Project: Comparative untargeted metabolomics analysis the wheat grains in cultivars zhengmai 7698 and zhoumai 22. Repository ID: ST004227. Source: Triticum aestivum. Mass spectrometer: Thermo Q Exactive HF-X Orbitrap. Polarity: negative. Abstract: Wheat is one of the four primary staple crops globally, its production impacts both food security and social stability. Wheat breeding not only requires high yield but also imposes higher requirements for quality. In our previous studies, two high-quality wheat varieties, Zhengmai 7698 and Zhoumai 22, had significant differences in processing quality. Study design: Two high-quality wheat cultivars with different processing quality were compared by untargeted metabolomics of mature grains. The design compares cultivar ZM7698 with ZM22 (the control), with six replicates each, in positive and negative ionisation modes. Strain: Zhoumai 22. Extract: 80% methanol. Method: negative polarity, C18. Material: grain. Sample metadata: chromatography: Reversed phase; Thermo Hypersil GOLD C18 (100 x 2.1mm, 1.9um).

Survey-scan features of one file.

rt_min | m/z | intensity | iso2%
0.52 | 134.8643 | 3.5e7 | -
0.52 | 190.9278 | 3.3e7 | 4
0.52 | 132.8668 | 3.2e7 | -
0.52 | 242.9434 | 2.6e7 | -
0.52 | 320.8864 | 1.9e7 | -
0.52 | 112.9845 | 1.8e7 | -
0.52 | 146.9377 | 1.2e7 | -
0.52 | 136.8618 | 1.2e7 | -
0.52 | 161.0447 | 1.1e7 | -
0.53 | 116.9274 | 2.4e7 | -
0.53 | 121.0284 | 1.6e7 | -
0.53 | 174.9553 | 1.9e8 | 1
0.53 | 304.9141 | 4.5e7 | -
0.53 | 160.9759 | 1.8e7 | -
0.53 | 178.9770 | 1.4e7 | 59
0.53 | 146.9602 | 1.1e7 | -
0.53 | 116.9273 | 1.9e7 | -
0.54 | 134.8643 | 2.5e7 | -
0.54 | 112.9845 | 1.7e7 | -
0.59 | 121.0284 | 1.7e7 | -
0.63 | 121.0284 | 1.6e7 | -
0.67 | 121.0284 | 1.7e7 | -
0.67 | 112.9845 | 1.5e7 | -
0.73 | 134.8643 | 1.2e7 | -
0.73 | 132.8668 | 1.1e7 | -
0.76 | 112.9845 | 1.6e7 | -
0.79 | 112.9845 | 1.6e7 | -
0.80 | 121.0284 | 1.8e7 | -
0.83 | 112.9845 | 1.7e7 | -
0.86 | 121.0284 | 1.9e7 | -
0.88 | 112.9845 | 1.6e7 | -
1.00 | 112.9845 | 1.6e7 | -
1.02 | 112.9845 | 1.6e7 | -
1.06 | 112.9845 | 1.7e7 | -
1.07 | 121.0284 | 1.9e7 | -
1.09 | 160.8411 | 1.0e7 | -
1.10 | 130.9825 | 2.6e7 | -
1.11 | 226.9656 | 1.2e7 | 14
1.12 | 148.9487 | 1.0e7 | 45
1.14 | 158.9776 | 2.7e8 | 15
